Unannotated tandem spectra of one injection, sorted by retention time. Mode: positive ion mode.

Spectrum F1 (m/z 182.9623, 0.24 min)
Very strong (> 50 %):
134.9988 / 153.0094 / 162.9938
Medium (5–20 %):
116.9882 / 135.9995 / 144.9831 / 154.0100 / 163.9946 / 172.9781
Weak (≤ 5 %):
105.0033

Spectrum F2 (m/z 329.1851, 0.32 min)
Very strong (> 50 %):
172.0942 / 180.0797 / 329.1862
Medium (5–20 %):
136.0621 / 270.9770

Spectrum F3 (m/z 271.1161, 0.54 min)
Very strong (> 50 %):
271.1151
Medium (5–20 %):
70.0655 / 132.1016 / 165.0548 / 211.1085 / 212.0923 / 226.0720 / 252.1226 / 253.1050 / 254.1018

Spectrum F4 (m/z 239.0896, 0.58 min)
Very strong (> 50 %):
239.0884
Medium (5–20 %):
121.0648 / 220.1332
Weak (≤ 5 %):
72.0813 / 137.0591 / 140.0690 / 189.1152 / 195.0651 / 220.0979 / 222.1125

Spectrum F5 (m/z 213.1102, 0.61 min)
Very strong (> 50 %):
213.1096
Medium (5–20 %):
70.0654 / 84.9600 / 86.0965 / 98.9842 / 107.0857 / 167.0709 / 172.9512 / 195.0641 / 196.0970

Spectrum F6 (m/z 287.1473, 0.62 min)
Very strong (> 50 %):
287.1470
Medium (5–20 %):
55.9645 / 70.0657 / 83.0494 / 88.9771

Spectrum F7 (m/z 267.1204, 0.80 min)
Very strong (> 50 %):
267.1206
Medium (5–20 %):
72.0810 / 88.0756 / 105.0700 / 167.1170 / 234.9634 / 250.1444
Weak (≤ 5 %):
146.9416 / 200.0917 / 209.0792

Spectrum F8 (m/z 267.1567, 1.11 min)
Very strong (> 50 %):
267.1565
Weak (≤ 5 %):
98.1268 / 130.0653 / 151.9987 / 202.0793

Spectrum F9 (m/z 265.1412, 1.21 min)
Very strong (> 50 %):
265.1412
Medium (5–20 %):
83.0622 / 208.0762

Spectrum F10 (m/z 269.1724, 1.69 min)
Very strong (> 50 %):
269.1721
Medium (5–20 %):
203.9561 / 223.0030

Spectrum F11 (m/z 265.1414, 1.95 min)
Very strong (> 50 %):
265.1410
Medium (5–20 %):
112.1525 / 121.9286 / 177.0545 / 210.9906 / 219.1133 / 247.1421

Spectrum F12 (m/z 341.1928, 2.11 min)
Very strong (> 50 %):
341.1940
Medium (5–20 %):
105.0648 / 182.1984

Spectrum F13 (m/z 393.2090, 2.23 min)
Very strong (> 50 %):
393.2097
Medium (5–20 %):
104.9437 / 189.9495
Weak (≤ 5 %):
68.0148

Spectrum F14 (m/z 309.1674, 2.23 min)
Very strong (> 50 %):
309.1673
Weak (≤ 5 %):
143.9783 / 251.1230 / 291.1234

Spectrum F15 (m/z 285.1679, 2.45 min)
Very strong (> 50 %):
285.1671
Medium (5–20 %):
107.0492 / 193.0652 / 267.1005

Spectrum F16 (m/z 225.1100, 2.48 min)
Very strong (> 50 %):
225.1102
Medium (5–20 %):
93.0698 / 95.0855 / 105.0697 / 121.0650 / 137.0597 / 161.0954 / 165.0547 / 179.1073 / 207.1005

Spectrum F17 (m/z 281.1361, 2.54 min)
Very strong (> 50 %):
281.1360
Medium (5–20 %):
125.0959 / 237.1105 / 263.1256
Weak (≤ 5 %):
83.0811 / 86.0965 / 102.1210 / 135.0805 / 177.8671

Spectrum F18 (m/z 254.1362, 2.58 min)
Very strong (> 50 %):
254.1360
Medium (5–20 %):
133.0645 / 174.2264 / 231.0546 / 235.1325 / 236.0377 / 241.8886
Weak (≤ 5 %):
95.0853 / 139.0606

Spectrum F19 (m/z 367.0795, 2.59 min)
Very strong (> 50 %):
367.0787
Strong (20–50 %):
66.0658 / 73.8992 / 102.0155 / 139.8602 / 152.0168
Medium (5–20 %):
54.0798 / 68.9724

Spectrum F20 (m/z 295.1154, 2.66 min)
Very strong (> 50 %):
295.1149
Medium (5–20 %):
237.1087 / 277.1429
Weak (≤ 5 %):
95.0853 / 105.9352 / 193.1216 / 195.0986 / 207.0985 / 231.0551 / 277.0828

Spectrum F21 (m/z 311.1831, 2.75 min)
Very strong (> 50 %):
311.1827
Strong (20–50 %):
265.0861
Medium (5–20 %):
247.0748
Weak (≤ 5 %):
107.0490 / 121.0287 / 237.0903 / 237.1111 / 251.0702 / 266.0899 / 293.1360

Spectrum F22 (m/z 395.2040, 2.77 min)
Very strong (> 50 %):
395.2033
Medium (5–20 %):
66.9004 / 153.0150 / 271.3057
Weak (≤ 5 %):
72.9115

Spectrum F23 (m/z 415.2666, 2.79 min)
Very strong (> 50 %):
415.2690
Medium (5–20 %):
120.1220 / 122.1522 / 219.0668 / 265.2914

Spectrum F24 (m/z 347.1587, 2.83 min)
Very strong (> 50 %):
311.0913 / 347.1572
Strong (20–50 %):
204.0630 / 265.0860
Medium (5–20 %):
223.0754 / 237.0913
Weak (≤ 5 %):
129.8247 / 152.0705 / 283.0956 / 312.0911

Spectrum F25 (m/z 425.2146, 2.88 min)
Very strong (> 50 %):
407.2034
Strong (20–50 %):
57.0496 / 119.0203 / 387.6599 / 414.4648

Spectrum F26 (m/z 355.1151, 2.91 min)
Very strong (> 50 %):
355.1158
Medium (5–20 %):
337.1997
Weak (≤ 5 %):
65.0582 / 65.9242 / 66.9119 / 81.0698 / 180.0659 / 198.0765 / 253.1430 / 337.1628

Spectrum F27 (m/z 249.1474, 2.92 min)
Very strong (> 50 %):
249.1468
Medium (5–20 %):
91.0540 / 95.0854 / 119.0853 / 133.1010 / 135.0802 / 139.0364 / 145.1011 / 189.1273 / 231.1385

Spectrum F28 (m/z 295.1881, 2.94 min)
Very strong (> 50 %):
253.0860 / 295.1882
Medium (5–20 %):
121.0284 / 211.0757 / 252.1971 / 254.0896 / 267.1014 / 277.0859 / 277.1415
Weak (≤ 5 %):
201.0540

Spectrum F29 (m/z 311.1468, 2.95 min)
Very strong (> 50 %):
311.1463
Medium (5–20 %):
123.0420 / 247.0752 / 292.1605 / 293.1365 / 293.1695
Weak (≤ 5 %):
114.0546 / 139.0366 / 195.0813 / 265.0857

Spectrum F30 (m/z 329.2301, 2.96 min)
Very strong (> 50 %):
329.2303
Strong (20–50 %):
89.0600 / 311.0917
Medium (5–20 %):
123.0427 / 137.0587 / 189.0544 / 237.0907 / 255.1216 / 265.0866 / 269.0804

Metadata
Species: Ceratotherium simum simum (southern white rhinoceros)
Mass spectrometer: Q Exactive
Sex: male
Method: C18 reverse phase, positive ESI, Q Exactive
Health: healthy
Material: feces
Extract: methanol-water (1:1)
Study: SD Zoo - Rhino fecal samples 2019
Accession: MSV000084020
